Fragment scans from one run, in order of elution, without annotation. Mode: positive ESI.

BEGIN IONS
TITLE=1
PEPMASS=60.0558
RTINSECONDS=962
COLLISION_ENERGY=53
60.0812 212
60.0561 999
60.0448 175
END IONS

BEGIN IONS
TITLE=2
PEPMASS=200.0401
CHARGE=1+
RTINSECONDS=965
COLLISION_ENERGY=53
200.0415 999
119.0334 269
91.9509 363
50.9756 273
END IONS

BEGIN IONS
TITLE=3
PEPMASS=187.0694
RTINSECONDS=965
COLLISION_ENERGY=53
149.7105 882
115.0515 881
107.2467 999
91.9499 927
89.3971 872
52.8578 658
END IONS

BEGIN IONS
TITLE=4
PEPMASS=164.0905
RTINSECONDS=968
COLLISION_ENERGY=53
123.0859 57
118.0795 816
117.0828 376
117.0761 999
102.0714 100
101.0683 93
100.0560 321
99.0590 111
99.0525 317
89.0681 661
88.0711 177
88.0648 515
88.0602 275
87.0632 78
87.0571 136
87.0524 170
86.0491 71
73.0604 66
72.0568 79
60.0570 431
59.0600 56
59.0537 195
END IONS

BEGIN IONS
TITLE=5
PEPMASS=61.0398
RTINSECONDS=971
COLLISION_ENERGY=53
61.0401 999
55.1658 10
END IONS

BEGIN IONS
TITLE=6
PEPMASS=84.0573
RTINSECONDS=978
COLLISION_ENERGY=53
67.0543 118
56.0500 999
51.9333 103
END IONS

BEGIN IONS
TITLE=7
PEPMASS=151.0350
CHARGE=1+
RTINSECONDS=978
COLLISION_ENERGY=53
144.3535 959
128.7639 883
78.2731 999
71.5529 828
64.4038 827
END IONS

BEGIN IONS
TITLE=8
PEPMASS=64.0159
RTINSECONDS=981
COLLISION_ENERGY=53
64.0188 999
62.4810 966
END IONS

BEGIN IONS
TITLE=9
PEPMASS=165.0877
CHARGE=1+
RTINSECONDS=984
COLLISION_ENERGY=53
165.0885 158
118.0796 999
102.0712 81
100.0558 355
95.0032 45
89.0682 544
88.0601 141
87.0525 65
60.0570 257
END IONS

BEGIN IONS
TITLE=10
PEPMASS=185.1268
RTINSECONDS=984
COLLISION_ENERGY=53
185.1278 169
122.0848 92
75.0758 999
64.0505 169
END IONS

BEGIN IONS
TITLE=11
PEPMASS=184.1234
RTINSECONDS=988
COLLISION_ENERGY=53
184.1237 215
166.1009 47
137.1025 41
122.0848 57
121.0811 69
115.9622 44
91.9531 80
76.0880 41
75.0758 978
74.0786 185
74.0725 999
64.0505 282
63.0534 49
END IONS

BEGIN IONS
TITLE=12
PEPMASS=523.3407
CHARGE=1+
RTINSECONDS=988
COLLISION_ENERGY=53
425.4929 89
251.0349 100
208.0838 101
175.1193 333
169.8241 86
141.1797 90
85.1071 85
70.0654 999
60.0561 189
52.9293 69
END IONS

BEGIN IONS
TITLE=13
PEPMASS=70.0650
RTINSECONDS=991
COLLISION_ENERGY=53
70.0654 999
68.0498 21
END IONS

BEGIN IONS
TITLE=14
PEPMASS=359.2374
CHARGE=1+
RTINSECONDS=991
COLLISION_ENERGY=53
311.3626 393
243.0508 315
75.0758 518
70.0654 999
END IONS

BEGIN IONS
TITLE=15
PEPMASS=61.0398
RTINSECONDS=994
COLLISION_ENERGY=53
61.0401 999
50.1085 11
END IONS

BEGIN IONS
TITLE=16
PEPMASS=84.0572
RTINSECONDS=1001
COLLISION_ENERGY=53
71.1026 146
56.0501 999
END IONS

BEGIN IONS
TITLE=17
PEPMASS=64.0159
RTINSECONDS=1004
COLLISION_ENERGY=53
64.0184 999
60.2734 610
59.5772 551
54.4571 637
END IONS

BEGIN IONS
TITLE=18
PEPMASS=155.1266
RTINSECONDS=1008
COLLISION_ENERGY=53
137.1038 136
90.0949 999
72.0713 55
60.0570 195
END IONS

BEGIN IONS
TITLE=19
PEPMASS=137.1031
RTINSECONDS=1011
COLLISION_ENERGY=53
137.1036 170
90.0948 999
60.0570 196
END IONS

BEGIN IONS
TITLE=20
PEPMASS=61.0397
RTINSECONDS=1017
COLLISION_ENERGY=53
61.0846 26
61.0401 999
END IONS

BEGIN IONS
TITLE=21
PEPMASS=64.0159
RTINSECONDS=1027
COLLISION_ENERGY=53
61.7720 999
END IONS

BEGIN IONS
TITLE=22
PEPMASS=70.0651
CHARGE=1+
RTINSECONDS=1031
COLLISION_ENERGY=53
70.0654 999
68.0497 20
END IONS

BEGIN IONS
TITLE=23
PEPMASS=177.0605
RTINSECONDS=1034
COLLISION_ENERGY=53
177.0621 999
126.9324 953
123.7649 905
100.6486 756
82.3903 701
77.1461 935
71.3437 691
71.1622 771
55.8989 606
END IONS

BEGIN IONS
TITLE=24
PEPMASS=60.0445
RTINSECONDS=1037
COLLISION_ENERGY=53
60.0812 438
60.0561 999
60.0448 275
END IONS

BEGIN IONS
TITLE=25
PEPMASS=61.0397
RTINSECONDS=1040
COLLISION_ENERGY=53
61.0846 20
61.0401 999
60.9012 13
END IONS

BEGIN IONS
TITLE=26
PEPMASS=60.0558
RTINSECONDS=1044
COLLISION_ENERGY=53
60.0812 259
60.0561 999
60.0448 201
END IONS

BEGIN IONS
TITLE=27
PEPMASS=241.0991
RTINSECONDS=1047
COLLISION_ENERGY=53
241.0997 352
223.0899 162
160.1915 124
128.0160 999
127.0128 883
91.9498 151
67.0419 99
END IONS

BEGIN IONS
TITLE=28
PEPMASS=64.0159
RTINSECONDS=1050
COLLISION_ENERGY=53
52.0553 878
51.6931 999
END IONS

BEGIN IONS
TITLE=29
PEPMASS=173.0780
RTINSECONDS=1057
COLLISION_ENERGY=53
173.0782 597
86.0967 999
58.0344 413
57.0850 363
END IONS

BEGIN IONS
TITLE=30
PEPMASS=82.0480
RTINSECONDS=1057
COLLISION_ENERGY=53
55.0377 999
END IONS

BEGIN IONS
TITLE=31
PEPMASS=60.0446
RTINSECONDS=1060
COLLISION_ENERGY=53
60.0812 200
60.0561 999
60.0449 168
END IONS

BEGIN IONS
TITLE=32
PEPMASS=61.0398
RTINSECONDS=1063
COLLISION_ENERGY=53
61.0401 999
55.0291 9
END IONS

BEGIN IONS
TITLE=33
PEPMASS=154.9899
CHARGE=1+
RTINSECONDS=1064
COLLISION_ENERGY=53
114.0919 459
90.0950 999
84.0489 423
76.0274 372
52.0089 296
END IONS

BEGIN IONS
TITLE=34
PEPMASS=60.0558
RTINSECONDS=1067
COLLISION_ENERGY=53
60.0812 221
60.0561 999
60.0448 185
END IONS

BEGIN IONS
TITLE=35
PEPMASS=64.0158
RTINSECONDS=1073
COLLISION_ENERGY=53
64.0186 999
54.3319 515
END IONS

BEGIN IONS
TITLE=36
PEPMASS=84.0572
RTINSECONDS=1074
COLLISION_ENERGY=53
74.0968 92
56.0500 999
55.0546 84
END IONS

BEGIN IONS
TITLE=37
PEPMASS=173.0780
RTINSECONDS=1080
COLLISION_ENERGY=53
173.0784 493
165.3445 202
131.0828 289
130.2798 302
94.3260 229
86.0966 999
62.7466 195
END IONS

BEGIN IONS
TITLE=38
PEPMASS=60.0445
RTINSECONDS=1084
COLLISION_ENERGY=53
60.0812 223
60.0561 999
60.0448 179
END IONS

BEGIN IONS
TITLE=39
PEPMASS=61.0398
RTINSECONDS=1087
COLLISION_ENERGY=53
61.0844 21
61.0401 999
END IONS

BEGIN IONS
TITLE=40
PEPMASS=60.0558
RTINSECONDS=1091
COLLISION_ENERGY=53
60.0812 216
60.0561 999
60.0448 207
END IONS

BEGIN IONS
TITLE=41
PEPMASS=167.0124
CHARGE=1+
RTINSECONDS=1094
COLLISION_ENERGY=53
126.0189 999
123.6678 568
109.2236 492
96.4999 525
91.9511 798
58.2692 495
56.9653 871
END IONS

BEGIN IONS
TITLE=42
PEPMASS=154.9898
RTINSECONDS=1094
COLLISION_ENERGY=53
118.8983 646
114.0912 999
111.0922 669
95.7445 654
66.4280 559
64.5001 662
63.5026 571
56.6488 723
END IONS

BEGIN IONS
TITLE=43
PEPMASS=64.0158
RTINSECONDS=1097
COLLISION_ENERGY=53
60.6547 999
END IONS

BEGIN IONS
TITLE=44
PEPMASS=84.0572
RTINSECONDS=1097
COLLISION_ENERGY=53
56.0500 999
55.0545 109
51.0059 91
END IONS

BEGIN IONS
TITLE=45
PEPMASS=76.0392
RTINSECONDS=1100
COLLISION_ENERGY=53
58.0656 999
57.6822 326
54.2580 245
50.2719 280
END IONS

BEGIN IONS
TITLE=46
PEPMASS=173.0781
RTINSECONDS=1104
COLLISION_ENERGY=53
173.0795 387
164.8272 356
147.5478 370
86.0967 999
56.5436 271
END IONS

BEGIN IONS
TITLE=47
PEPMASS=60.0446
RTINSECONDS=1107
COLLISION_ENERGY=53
60.0812 213
60.0561 999
60.0448 181
END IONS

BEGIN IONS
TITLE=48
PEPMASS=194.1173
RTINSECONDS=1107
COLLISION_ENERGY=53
194.1185 283
135.0443 518
107.0493 999
95.0490 157
END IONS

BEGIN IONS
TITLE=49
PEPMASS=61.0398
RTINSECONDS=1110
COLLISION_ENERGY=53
61.0846 22
61.0401 999
END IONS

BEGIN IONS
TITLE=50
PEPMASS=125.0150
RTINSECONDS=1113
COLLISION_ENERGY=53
125.0154 999
98.9998 190
96.0685 316
95.0604 355
89.0387 341
65.0388 185
57.0703 225
56.0500 157
END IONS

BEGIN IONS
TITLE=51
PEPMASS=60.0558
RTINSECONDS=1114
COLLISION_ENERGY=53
60.0812 234
60.0561 999
60.0449 216
END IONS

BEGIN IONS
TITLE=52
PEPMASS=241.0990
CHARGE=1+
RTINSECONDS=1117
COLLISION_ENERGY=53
241.1003 537
186.7930 129
173.0137 122
154.0737 145
129.0653 146
128.0160 999
127.0126 847
102.0000 154
90.0417 116
86.9636 106
67.0543 100
67.0262 108
END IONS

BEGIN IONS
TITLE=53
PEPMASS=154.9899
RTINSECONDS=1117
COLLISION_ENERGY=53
114.0915 639
72.9374 999
68.9344 584
55.0313 544
END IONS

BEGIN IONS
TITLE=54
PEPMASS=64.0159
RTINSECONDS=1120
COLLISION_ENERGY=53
56.9185 999
50.7833 963
END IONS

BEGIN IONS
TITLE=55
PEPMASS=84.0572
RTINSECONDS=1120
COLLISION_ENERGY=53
63.0437 108
56.0500 999
END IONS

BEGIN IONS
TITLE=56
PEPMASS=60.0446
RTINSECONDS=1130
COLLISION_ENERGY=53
60.0812 229
60.0561 999
60.0449 200
END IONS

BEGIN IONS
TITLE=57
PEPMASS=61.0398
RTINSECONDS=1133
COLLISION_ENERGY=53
61.0401 999
END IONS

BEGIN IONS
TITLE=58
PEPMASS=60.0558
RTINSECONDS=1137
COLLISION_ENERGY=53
60.0812 243
60.0561 999
60.0448 208
END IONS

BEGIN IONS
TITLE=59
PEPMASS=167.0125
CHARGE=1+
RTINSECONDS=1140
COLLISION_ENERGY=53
153.1421 422
126.0191 999
125.0163 463
118.9949 394
65.0902 330
63.0868 297
63.0642 408
58.9587 315
END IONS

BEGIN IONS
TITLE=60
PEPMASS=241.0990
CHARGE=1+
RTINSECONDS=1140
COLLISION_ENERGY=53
241.1007 384
128.0158 999
127.0126 783
90.0417 118
59.9053 91
END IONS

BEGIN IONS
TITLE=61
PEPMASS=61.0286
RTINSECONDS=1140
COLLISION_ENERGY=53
61.0845 15
61.0401 999
END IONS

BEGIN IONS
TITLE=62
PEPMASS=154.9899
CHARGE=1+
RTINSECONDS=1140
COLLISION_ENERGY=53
128.1536 689
72.9375 999
51.9119 491
END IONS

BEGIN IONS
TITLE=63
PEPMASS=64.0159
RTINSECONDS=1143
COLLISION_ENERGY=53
50.7133 999
END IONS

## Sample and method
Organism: Rattus norvegicus
MS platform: Thermo Q Exactive Orbitrap
Preparation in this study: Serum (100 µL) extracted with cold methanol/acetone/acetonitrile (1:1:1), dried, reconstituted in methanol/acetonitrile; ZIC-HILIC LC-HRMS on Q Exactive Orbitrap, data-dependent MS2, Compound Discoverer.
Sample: treatment: vehicle (saline); material: serum; time: 3 weeks treatment; health: control (group housed); chromatography: HILIC; SeQuant ZIC-HILIC (150 x 2.1mm,5um)
Project: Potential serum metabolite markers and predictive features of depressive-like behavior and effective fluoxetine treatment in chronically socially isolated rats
